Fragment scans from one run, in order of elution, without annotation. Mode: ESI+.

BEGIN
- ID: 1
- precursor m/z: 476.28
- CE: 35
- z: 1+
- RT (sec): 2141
|peak_mz|INTENSITY (%)|
|-----|-----|
|335.31|74|
|336.36|13|
|415.24|11|
|458.24|100|
|459.28|18|
END

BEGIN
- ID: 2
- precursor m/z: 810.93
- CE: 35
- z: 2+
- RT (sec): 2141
|peak_mz|INTENSITY (%)|
|-----|-----|
|308.31|4|
|439.21|4|
|666.13|26|
|680.11|100|
|681.17|23|
|722.62|28|
|723.46|7|
|727.77|11|
|736.35|84|
|736.95|66|
|737.67|32|
|788.10|24|
|789.05|9|
|792.86|6|
|793.60|11|
|794.57|4|
|994.54|6|
|1065.49|14|
|1066.53|9|
|1164.56|34|
|1165.53|19|
|1166.63|8|
|1221.59|16|
|1222.58|7|
|1223.64|5|
END

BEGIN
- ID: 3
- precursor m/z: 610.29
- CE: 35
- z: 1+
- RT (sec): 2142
|peak_mz|INTENSITY (%)|
|-----|-----|
|195.10|15|
|236.20|8|
|365.32|13|
|366.29|5|
|368.30|12|
|397.20|96|
|398.23|21|
|436.22|16|
|448.24|100|
|449.24|29|
|577.34|25|
|578.42|11|
END

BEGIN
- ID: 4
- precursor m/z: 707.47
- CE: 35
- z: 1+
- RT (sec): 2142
|peak_mz|INTENSITY (%)|
|-----|-----|
|595.55|100|
|596.54|21|
END

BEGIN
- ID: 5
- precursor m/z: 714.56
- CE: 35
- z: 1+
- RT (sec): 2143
|peak_mz|INTENSITY (%)|
|-----|-----|
|534.39|17|
|573.47|6|
|696.38|100|
END

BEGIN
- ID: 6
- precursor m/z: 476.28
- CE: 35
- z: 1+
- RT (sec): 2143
|peak_mz|INTENSITY (%)|
|-----|-----|
|261.28|5|
|335.34|75|
|336.44|12|
|415.21|9|
|458.23|100|
|459.30|16|
END

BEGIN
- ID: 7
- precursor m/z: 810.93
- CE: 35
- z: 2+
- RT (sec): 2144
|peak_mz|INTENSITY (%)|
|-----|-----|
|666.08|19|
|679.88|35|
|680.59|34|
|681.56|4|
|722.66|14|
|723.68|5|
|728.18|5|
|736.62|100|
|737.60|23|
|788.05|17|
|793.42|5|
|794.16|4|
|1065.54|8|
|1066.56|4|
|1164.56|22|
|1165.61|12|
|1166.61|5|
|1221.61|7|
|1222.64|7|
END

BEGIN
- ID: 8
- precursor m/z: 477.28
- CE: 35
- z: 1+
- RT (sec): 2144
|peak_mz|INTENSITY (%)|
|-----|-----|
|261.21|5|
|335.36|62|
|336.37|13|
|415.27|6|
|458.22|100|
|459.21|22|
|460.44|4|
END

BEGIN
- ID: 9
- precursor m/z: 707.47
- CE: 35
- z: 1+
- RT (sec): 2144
|peak_mz|INTENSITY (%)|
|-----|-----|
|595.48|100|
|596.46|27|
END

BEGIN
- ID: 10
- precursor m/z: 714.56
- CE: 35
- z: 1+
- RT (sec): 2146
|peak_mz|INTENSITY (%)|
|-----|-----|
|534.42|17|
|573.56|6|
|696.37|100|
END

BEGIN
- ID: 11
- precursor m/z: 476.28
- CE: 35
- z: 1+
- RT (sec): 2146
|peak_mz|INTENSITY (%)|
|-----|-----|
|261.30|6|
|335.34|76|
|336.44|13|
|415.23|8|
|458.25|100|
|459.28|16|
END

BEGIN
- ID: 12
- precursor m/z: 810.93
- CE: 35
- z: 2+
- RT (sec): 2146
|peak_mz|INTENSITY (%)|
|-----|-----|
|666.04|16|
|666.99|5|
|680.09|54|
|681.04|11|
|722.47|14|
|723.21|10|
|727.71|5|
|736.63|100|
|737.58|20|
|788.18|16|
|789.10|5|
|793.30|7|
|1065.54|10|
|1066.58|7|
|1164.57|20|
|1165.66|9|
|1166.74|4|
|1221.67|8|
|1222.68|7|
END

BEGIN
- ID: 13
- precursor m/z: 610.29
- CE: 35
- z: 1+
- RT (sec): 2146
|peak_mz|INTENSITY (%)|
|-----|-----|
|195.20|13|
|236.22|8|
|365.20|14|
|366.34|4|
|368.30|12|
|397.28|100|
|398.30|24|
|436.19|13|
|448.21|99|
|449.32|23|
|450.37|5|
|577.30|22|
|578.31|9|
END

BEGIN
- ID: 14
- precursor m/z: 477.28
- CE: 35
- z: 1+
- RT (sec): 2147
|peak_mz|INTENSITY (%)|
|-----|-----|
|261.26|7|
|335.32|68|
|336.35|19|
|415.33|10|
|458.27|100|
|459.28|25|
END

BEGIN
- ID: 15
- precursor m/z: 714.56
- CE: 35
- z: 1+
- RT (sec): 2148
|peak_mz|INTENSITY (%)|
|-----|-----|
|534.40|17|
|573.49|7|
|696.36|100|
END

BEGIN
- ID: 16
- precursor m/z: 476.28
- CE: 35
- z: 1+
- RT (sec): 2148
|peak_mz|INTENSITY (%)|
|-----|-----|
|261.29|5|
|335.33|76|
|336.39|14|
|415.23|12|
|458.22|100|
|459.19|18|
END

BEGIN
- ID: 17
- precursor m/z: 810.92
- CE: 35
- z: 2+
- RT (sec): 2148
|peak_mz|INTENSITY (%)|
|-----|-----|
|665.84|9|
|666.61|16|
|680.08|58|
|680.98|15|
|722.47|11|
|723.15|10|
|727.60|6|
|736.62|100|
|737.59|20|
|788.11|17|
|789.01|4|
|793.22|7|
|794.01|7|
|994.51|5|
|1065.53|8|
|1066.55|5|
|1164.58|20|
|1165.55|11|
|1166.62|4|
|1221.60|9|
|1222.67|5|
END

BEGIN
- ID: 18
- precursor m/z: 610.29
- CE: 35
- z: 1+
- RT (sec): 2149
|peak_mz|INTENSITY (%)|
|-----|-----|
|195.02|17|
|236.22|7|
|365.26|12|
|368.25|8|
|397.21|100|
|398.29|25|
|399.32|4|
|436.21|11|
|448.29|91|
|449.37|25|
|577.34|19|
|578.40|9|
END

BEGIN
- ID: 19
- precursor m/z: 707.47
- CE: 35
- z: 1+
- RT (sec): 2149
|peak_mz|INTENSITY (%)|
|-----|-----|
|595.45|100|
|596.48|20|
END

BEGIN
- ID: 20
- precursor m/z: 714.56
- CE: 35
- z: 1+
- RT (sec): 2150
|peak_mz|INTENSITY (%)|
|-----|-----|
|534.40|16|
|573.45|8|
|696.39|100|
END

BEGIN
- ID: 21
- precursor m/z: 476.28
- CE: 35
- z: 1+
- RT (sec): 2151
|peak_mz|INTENSITY (%)|
|-----|-----|
|243.25|4|
|261.29|6|
|304.44|4|
|335.28|88|
|336.36|14|
|415.27|12|
|458.20|100|
|459.25|20|
END

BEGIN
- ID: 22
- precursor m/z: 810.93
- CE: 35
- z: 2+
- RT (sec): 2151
|peak_mz|INTENSITY (%)|
|-----|-----|
|665.90|12|
|666.59|8|
|679.81|34|
|680.49|33|
|722.67|14|
|727.84|6|
|736.63|100|
|737.58|16|
|788.22|16|
|793.55|9|
|994.49|6|
|1065.54|8|
|1066.49|6|
|1164.56|18|
|1165.58|10|
|1221.56|8|
|1222.59|5|
END

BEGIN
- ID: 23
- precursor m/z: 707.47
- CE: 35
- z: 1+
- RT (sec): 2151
|peak_mz|INTENSITY (%)|
|-----|-----|
|595.47|100|
|596.61|20|
END

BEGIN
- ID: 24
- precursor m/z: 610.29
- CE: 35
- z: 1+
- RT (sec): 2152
|peak_mz|INTENSITY (%)|
|-----|-----|
|195.17|15|
|236.16|8|
|365.35|15|
|366.38|6|
|368.30|11|
|395.25|4|
|396.72|16|
|397.35|85|
|398.37|20|
|436.18|16|
|448.28|100|
|449.31|24|
|450.35|5|
|577.30|23|
|578.28|10|
|592.35|4|
END

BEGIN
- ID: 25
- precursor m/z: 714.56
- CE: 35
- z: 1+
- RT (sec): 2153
|peak_mz|INTENSITY (%)|
|-----|-----|
|534.44|16|
|573.50|7|
|696.40|100|
END

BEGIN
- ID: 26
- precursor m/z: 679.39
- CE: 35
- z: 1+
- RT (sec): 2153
|peak_mz|INTENSITY (%)|
|-----|-----|
|245.30|13|
|263.35|16|
|275.32|5|
|283.26|9|
|293.32|4|
|337.37|44|
|354.75|6|
|355.37|60|
|419.46|4|
|437.14|8|
|455.21|9|
|463.34|5|
|468.28|10|
|469.15|21|
|486.01|4|
|487.25|23|
|499.21|100|
|516.78|10|
|629.35|5|
|661.24|28|
END

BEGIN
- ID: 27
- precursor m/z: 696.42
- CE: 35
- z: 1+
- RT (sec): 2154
|peak_mz|INTENSITY (%)|
|-----|-----|
|245.32|10|
|262.36|21|
|263.26|20|
|337.29|33|
|355.21|83|
|499.36|100|
|516.45|61|
|517.11|23|
|518.72|4|
|534.40|9|
|660.76|5|
|661.39|35|
END

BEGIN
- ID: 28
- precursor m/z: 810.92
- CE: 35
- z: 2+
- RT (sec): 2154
|peak_mz|INTENSITY (%)|
|-----|-----|
|666.14|14|
|680.17|57|
|681.13|11|
|722.64|15|
|736.61|100|
|737.57|18|
|787.88|8|
|788.51|11|
|793.25|10|
|994.52|5|
|1065.47|6|
|1164.60|20|
|1165.57|12|
|1221.62|9|
|1222.53|6|
END

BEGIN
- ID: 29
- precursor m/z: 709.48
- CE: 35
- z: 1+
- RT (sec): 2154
|peak_mz|INTENSITY (%)|
|-----|-----|
|595.47|69|
|596.46|52|
|597.51|100|
|598.62|19|
END

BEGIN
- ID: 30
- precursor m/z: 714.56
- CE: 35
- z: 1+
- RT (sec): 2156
|peak_mz|INTENSITY (%)|
|-----|-----|
|534.50|17|
|573.54|8|
|696.36|100|
END

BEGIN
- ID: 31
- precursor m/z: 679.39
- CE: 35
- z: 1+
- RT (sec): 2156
|peak_mz|INTENSITY (%)|
|-----|-----|
|245.35|22|
|263.28|29|
|275.32|4|
|283.21|5|
|293.39|9|
|319.50|4|
|337.42|85|
|355.33|64|
|393.60|4|
|411.50|4|
|419.37|4|
|421.49|5|
|433.41|6|
|436.69|9|
|437.46|23|
|463.48|5|
|469.33|34|
|481.51|14|
|487.23|39|
|499.26|100|
|516.69|22|
|548.40|11|
|643.32|5|
|661.26|47|
END

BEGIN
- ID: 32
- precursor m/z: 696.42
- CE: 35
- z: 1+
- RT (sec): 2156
|peak_mz|INTENSITY (%)|
|-----|-----|
|245.36|7|
|262.33|19|
|263.30|14|
|337.31|38|
|355.13|72|
|498.76|5|
|499.42|100|
|515.96|13|
|516.74|54|
|518.54|5|
|534.36|4|
|661.34|34|
END

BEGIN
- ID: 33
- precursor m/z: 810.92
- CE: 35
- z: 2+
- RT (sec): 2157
|peak_mz|INTENSITY (%)|
|-----|-----|
|666.15|17|
|679.83|37|
|680.57|37|
|722.38|9|
|723.17|8|
|727.78|7|
|736.66|100|
|737.62|22|
|788.24|19|
|789.17|6|
|793.21|8|
|1065.57|11|
|1164.58|19|
|1165.60|12|
|1166.57|4|
|1221.66|10|
|1222.68|6|
END

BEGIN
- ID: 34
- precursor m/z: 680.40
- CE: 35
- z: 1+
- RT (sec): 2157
|peak_mz|INTENSITY (%)|
|-----|-----|
|245.29|10|
|263.35|29|
|283.24|4|
|293.42|6|
|337.34|32|
|354.60|9|
|355.22|75|
|356.25|6|
|437.29|17|
|438.38|4|
|455.21|10|
|469.25|30|
|470.18|7|
|481.23|9|
|487.19|26|
|499.32|100|
|500.40|24|
|516.83|11|
|661.20|54|
|662.35|11|
END

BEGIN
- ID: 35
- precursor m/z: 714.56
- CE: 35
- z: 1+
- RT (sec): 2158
|peak_mz|INTENSITY (%)|
|-----|-----|
|534.48|17|
|573.47|8|
|696.36|100|
END

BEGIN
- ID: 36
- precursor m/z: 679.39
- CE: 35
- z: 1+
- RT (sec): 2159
|peak_mz|INTENSITY (%)|
|-----|-----|
|245.31|18|
|263.32|25|
|283.27|5|
|293.35|23|
|325.57|5|
|337.45|74|
|355.19|100|
|407.19|9|
|437.29|29|
|451.34|6|
|463.54|4|
|468.85|7|
|469.46|41|
|481.44|7|
|487.05|23|
|499.30|88|
|516.20|8|
|623.51|5|
|625.29|4|
|628.81|6|
|643.43|7|
|661.32|71|
END

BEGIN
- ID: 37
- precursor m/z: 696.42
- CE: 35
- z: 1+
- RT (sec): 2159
|peak_mz|INTENSITY (%)|
|-----|-----|
|245.35|11|
|262.31|27|
|263.36|14|
|337.36|23|
|355.27|61|
|499.36|100|
|516.23|18|
|516.86|50|
|518.61|6|
|534.38|7|
|629.15|4|
|661.28|50|
END

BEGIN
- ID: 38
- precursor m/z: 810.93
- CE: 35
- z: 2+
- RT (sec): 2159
|peak_mz|INTENSITY (%)|
|-----|-----|
|665.87|21|
|666.62|14|
|680.10|100|
|681.09|17|
|722.65|24|
|723.68|5|
|727.72|14|
|736.39|88|
|737.09|95|
|738.10|7|
|788.04|19|
|788.91|9|
|793.14|10|
|794.06|9|
|994.56|6|
|995.32|4|
|1065.51|14|
|1066.54|9|
|1164.57|30|
|1165.61|19|
|1166.62|7|
|1221.52|17|
|1222.62|10|
END

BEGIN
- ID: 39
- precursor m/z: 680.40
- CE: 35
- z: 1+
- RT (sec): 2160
|peak_mz|INTENSITY (%)|
|-----|-----|
|245.30|15|
|263.30|18|
|293.14|9|
|308.48|5|
|315.13|4|
|337.52|62|
|338.47|5|
|355.28|90|
|356.33|12|
|437.36|10|
|438.34|11|
|455.19|7|
|469.08|44|
|470.26|26|
|481.42|7|
|487.16|54|
|488.04|6|
|499.29|100|
|500.22|9|
|516.71|11|
|517.33|5|
|629.31|6|
|647.40|5|
|661.30|41|
|662.36|20|
END

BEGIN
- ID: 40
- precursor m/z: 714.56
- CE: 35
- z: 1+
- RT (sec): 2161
|peak_mz|INTENSITY (%)|
|-----|-----|
|534.54|16|
|573.51|8|
|696.35|100|
END

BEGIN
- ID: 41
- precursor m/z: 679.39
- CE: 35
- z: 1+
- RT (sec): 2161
|peak_mz|INTENSITY (%)|
|-----|-----|
|245.40|12|
|263.37|18|
|283.36|6|
|293.36|24|
|303.42|4|
|307.34|5|
|325.39|10|
|337.39|34|
|355.23|80|
|391.22|6|
|415.53|5|
|425.54|7|
|437.22|61|
|455.30|11|
|463.60|5|
|468.56|13|
|469.31|73|
|471.28|6|
|481.21|7|
|486.03|7|
|487.14|75|
|499.25|100|
|499.87|8|
|505.32|6|
|629.35|9|
|658.25|9|
|659.67|6|
|661.25|51|
END

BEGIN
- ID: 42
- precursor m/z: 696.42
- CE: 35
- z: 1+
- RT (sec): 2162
|peak_mz|INTENSITY (%)|
|-----|-----|
|245.27|9|
|262.31|28|
|263.30|14|
|337.38|26|
|355.16|55|
|487.21|9|
|499.22|100|
|515.81|7|
|516.54|79|
|517.28|15|
|518.53|7|
|534.60|9|
|597.52|6|
|629.26|5|
|661.25|31|
END

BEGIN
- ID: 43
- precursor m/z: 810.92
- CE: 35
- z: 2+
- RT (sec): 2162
|peak_mz|INTENSITY (%)|
|-----|-----|
|665.90|16|
|666.66|16|
|680.06|76|
|681.09|17|
|722.66|15|
|727.70|8|
|728.44|5|
|736.43|100|
|737.13|63|
|737.98|5|
|788.20|24|
|789.17|4|
|792.85|7|
|793.65|7|
|994.52|5|
|1065.45|12|
|1066.56|5|
|1164.60|27|
|1165.62|16|
|1166.58|6|
|1221.64|10|
|1222.60|10|
END

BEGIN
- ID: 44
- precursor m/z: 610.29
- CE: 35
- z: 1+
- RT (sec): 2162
|peak_mz|INTENSITY (%)|
|-----|-----|
|195.12|14|
|236.13|7|
|365.22|12|
|368.32|8|
|397.16|100|
|398.31|21|
|436.24|12|
|448.25|88|
|449.29|28|
|577.31|21|
|578.44|6|
END

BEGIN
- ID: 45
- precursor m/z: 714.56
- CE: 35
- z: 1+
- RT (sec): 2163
|peak_mz|INTENSITY (%)|
|-----|-----|
|534.39|17|
|573.46|9|
|696.38|100|
END

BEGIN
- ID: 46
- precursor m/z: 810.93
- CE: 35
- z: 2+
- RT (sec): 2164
|peak_mz|INTENSITY (%)|
|-----|-----|
|666.13|20|
|667.00|5|
|679.84|37|
|680.50|39|
|681.51|4|
|722.40|7|
|723.14|8|
|727.83|6|
|736.66|100|
|737.56|20|
|787.90|10|
|788.54|12|
|793.63|10|
|994.46|5|
|1065.51|9|
|1066.55|5|
|1164.60|21|
|1165.55|12|
|1221.54|9|
|1222.56|7|
END

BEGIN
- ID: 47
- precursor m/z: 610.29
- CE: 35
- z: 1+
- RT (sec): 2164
|peak_mz|INTENSITY (%)|
|-----|-----|
|195.20|14|
|236.19|8|
|365.30|11|
|366.26|4|
|368.30|8|
|396.57|10|
|397.28|83|
|398.28|20|
|436.22|14|
|448.28|100|
|449.30|22|
|450.36|4|
|577.36|23|
|578.40|10|
END

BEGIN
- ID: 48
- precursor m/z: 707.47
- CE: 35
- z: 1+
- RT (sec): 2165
|peak_mz|INTENSITY (%)|
|-----|-----|
|317.42|5|
|595.49|100|
|596.53|19|
END

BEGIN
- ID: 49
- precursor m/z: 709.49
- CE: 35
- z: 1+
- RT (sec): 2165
|peak_mz|INTENSITY (%)|
|-----|-----|
|595.50|68|
|596.49|51|
|597.51|100|
|598.63|23|
END

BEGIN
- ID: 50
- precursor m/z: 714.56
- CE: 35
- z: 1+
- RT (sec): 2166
|peak_mz|INTENSITY (%)|
|-----|-----|
|534.41|15|
|573.45|8|
|696.38|100|
END

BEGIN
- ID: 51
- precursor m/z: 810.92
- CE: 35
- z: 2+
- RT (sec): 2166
|peak_mz|INTENSITY (%)|
|-----|-----|
|308.20|5|
|666.12|31|
|667.20|5|
|671.41|5|
|680.13|100|
|680.98|15|
|681.63|6|
|722.40|17|
|723.05|17|
|727.56|12|
|736.37|86|
|737.05|98|
|737.99|8|
|780.04|5|
|788.14|28|
|789.22|7|
|793.22|13|
|793.98|8|
|994.52|10|
|1065.56|14|
|1066.61|9|
|1067.49|4|
|1164.58|32|
|1165.56|23|
|1166.57|6|
|1221.58|16|
|1222.59|9|
|1223.65|4|
END

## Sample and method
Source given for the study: Solanum melongena
Acquired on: LTQ-FT (Thermo Fisher Scientific)
Sample: organism: Solanum melongena; tissue: fruit; cultivar: Senryounigou
Study: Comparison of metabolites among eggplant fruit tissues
